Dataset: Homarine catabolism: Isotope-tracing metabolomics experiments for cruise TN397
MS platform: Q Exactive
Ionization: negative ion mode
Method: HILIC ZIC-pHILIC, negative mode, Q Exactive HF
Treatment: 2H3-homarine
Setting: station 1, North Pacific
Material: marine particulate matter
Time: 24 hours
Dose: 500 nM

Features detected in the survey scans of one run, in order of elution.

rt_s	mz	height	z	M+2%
937	137.035	8.0e4	-	-
937	61.004	5.3e4	-	-
937	110.024	4.8e4	-	-
937	108.056	4.8e4	-	-
937	134.071	4.5e4	-	-
937	120.019	4.3e4	-	-
937	190.073	4.1e4	-	-
939	117.018	1.4e5	-	-
940	118.941	1.2e5	-	-
942	234.872	7.0e4	-	-
942	196.927	4.1e4	-	-
944	215.009	4.0e4	-	-
948	165.019	4.5e4	-	-
949	61.001	1.4e5	-	-
949	68.024	8.8e4	-	-
949	93.019	8.3e4	-	-
949	61.027	8.0e4	-	-
949	211.911	7.6e4	-	-
949	238.870	6.6e4	-	-
949	71.013	5.8e4	-	-
949	256.877	3.9e4	-	-
949	237.124	3.8e4	-	-
950	107.035	3.2e5	-	-
950	92.024	2.8e5	-	-
950	68.013	2.6e5	-	-
950	132.056	1.9e5	-	-
950	92.049	1.6e5	-	-
950	95.024	1.6e5	-	-
950	136.051	1.6e5	-	-
950	210.059	1.6e5	-	-
950	214.080	1.4e5	-	-
950	145.051	1.3e5	-	-
950	122.035	1.2e5	-	-
950	148.051	1.2e5	-	-
950	121.051	9.8e4	-	-
950	210.908	9.3e4	-	-
950	84.019	6.9e4	-	-
950	209.009	6.3e4	-	-
950	112.014	6.2e4	-	-
951	96.019	4.8e4	-	-
951	199.170	3.9e4	-	-
952	112.984	4.0e4	-	-
954	132.983	2.2e5	-	-
954	237.871	6.1e4	-	-
955	240.871	6.6e4	-	-
955	283.629	4.7e4	-	-
955	283.637	4.6e4	-	-
956	194.930	1.0e5	-	-
956	148.112	4.5e4	-	-
956	212.132	4.5e4	-	-
956	99.008	4.2e4	-	-
957	136.939	3.1e5	-	-
957	141.001	1.1e5	-	-
957	212.017	4.7e4	-	-
958	228.069	5.6e4	-	-
958	157.011	5.3e4	-	-
958	103.039	4.4e4	-	-
958	212.236	5.4e4	-	-
959	132.056	3.5e5	-	-
959	120.056	1.6e5	-	-
959	105.045	1.5e5	-	-
959	130.040	1.4e5	-	-
959	131.035	1.3e5	-	-
959	148.051	1.2e5	-	-
959	90.009	1.1e5	-	-
959	121.051	9.3e4	-	-
959	118.040	8.8e4	-	-
959	157.051	8.2e4	-	-
959	150.066	8.1e4	-	-
959	171.067	7.8e4	-	-
959	175.062	7.8e4	-	-
959	147.067	7.0e4	-	-
959	123.019	3.9e4	-	-
960	176.932	7.6e4	-	-
961	145.051	1.7e5	-	-
961	136.051	1.5e5	-	-
961	134.035	1.1e5	-	-
961	93.008	8.4e4	-	-
961	133.051	8.3e4	-	-
961	107.024	7.4e4	-	-
963	122.035	1.3e5	-	-
963	61.028	6.5e4	-	-
963	69.008	6.4e4	-	-
964	252.921	4.4e4	-	-
967	113.023	4.1e4	-	-
968	112.039	3.8e4	-	-
970	107.035	3.6e5	-	-
970	132.056	2.1e5	-	-
970	145.051	1.2e5	-	-
970	148.051	1.1e5	-	-
970	130.040	9.7e4	-	-
970	157.051	8.6e4	-	-
970	163.062	6.7e4	-	-
970	137.035	4.4e4	-	-
971	214.081	1.0e5	-	-
971	337.906	4.1e4	-	-
974	61.027	8.2e4	-	-
976	61.002	1.6e5	-	-
979	212.235	4.8e4	-	-
983	134.894	4.0e5	-	-
983	80.916	2.9e5	-	-
983	78.918	1.8e5	-	-
983	136.891	1.7e5	-	-
983	166.054	1.5e5	-	-
983	72.992	4.4e4	-	-
984	61.017	4.0e5	-	-
986	140.965	1.0e5	-	-
988	150.959	3.9e4	-	-
989	172.957	4.9e4	-	-
990	108.019	8.0e4	-	-
991	149.962	3.8e4	-	-
992	61.017	3.6e5	-	-
993	122.035	1.0e5	-	-
995	222.930	5.2e4	-	-
997	173.082	8.8e4	-	-
997	138.030	7.9e4	-	-
997	110.043	7.9e4	-	-
997	139.050	6.5e4	-	-
997	188.057	4.6e4	-	-
997	126.030	3.8e4	-	-
998	82.029	3.3e5	-	-
998	143.070	3.9e4	-	-
998	61.043	3.9e4	-	-
998	110.035	2.7e5	-	-
998	95.024	2.4e5	-	-
998	131.035	2.4e5	-	-
998	175.062	1.3e5	-	-
998	144.056	8.2e4	-	-
998	146.071	7.3e4	-	-
998	152.046	7.0e4	-	-
998	123.019	5.4e4	-	-
998	110.024	5.2e4	-	-
999	160.051	6.2e4	-	-
999	198.078	5.7e4	-	-
999	92.959	4.8e4	-	-
999	151.039	4.2e4	-	-
999	61.222	3.7e4	-	-
1001	133.040	5.9e4	-	-
1003	90.009	1.8e5	-	-
1003	89.013	7.6e4	-	-
1003	116.024	6.7e4	-	-
1003	164.046	5.1e4	-	-
1003	199.170	4.4e4	-	-
1004	145.051	3.9e5	-	-
1004	122.035	3.2e5	-	-
1004	134.035	2.7e5	-	-
1004	120.056	2.6e5	-	-
1004	136.051	2.5e5	-	-
1004	123.055	2.4e5	-	-
1004	148.051	2.4e5	-	-
1004	163.062	2.3e5	-	-
1004	105.045	2.3e5	-	-
1004	133.051	2.2e5	-	-
1004	107.024	2.0e5	-	-
1004	150.066	2.0e5	-	-
1004	130.040	1.7e5	-	-
1004	93.008	1.6e5	-	-
1004	171.067	1.5e5	-	-
1004	159.067	1.5e5	-	-
1004	157.051	1.5e5	-	-
1004	147.067	1.4e5	-	-
1004	125.035	1.2e5	-	-
1004	162.066	1.1e5	-	-
1004	121.040	1.1e5	-	-
1004	177.077	9.5e4	-	-
1004	98.035	8.0e4	-	-
1004	189.078	7.9e4	-	-
1004	127.050	7.5e4	-	-
1004	146.035	6.5e4	-	-
1004	173.046	6.4e4	-	-
1004	166.061	6.3e4	-	-
1004	187.062	6.2e4	-	-
1004	160.062	6.0e4	-	-
1004	134.071	5.4e4	-	-
1004	126.030	5.1e4	-	-
1004	112.014	4.4e4	-	-
1004	165.077	4.1e4	-	-
1004	116.034	3.9e4	-	-
1005	115.029	3.8e4	-	-
1006	211.912	5.8e4	-	-
1010	61.027	9.9e4	-	-
1010	99.925	4.0e4	-	-
1010	97.972	3.7e4	-	-
1012	61.009	3.8e4	-	-
1015	129.091	1.2e5	-	-
1016	118.926	3.9e4	-	-
1019	173.046	4.1e4	-	-
1020	81.045	3.5e5	-	-
1020	95.024	3.1e5	-	-
1020	110.035	3.1e5	-	-
1020	97.040	2.9e5	-	-
1020	148.051	2.8e5	-	-
1020	120.056	2.7e5	-	-
1020	107.024	2.5e5	-	-
1020	163.062	2.5e5	-	-
1020	99.019	2.4e5	-	-
1020	124.051	2.4e5	-	-
1020	121.051	2.4e5	-	-
1020	65.997	2.3e5	-	-
1020	134.035	2.3e5	-	-
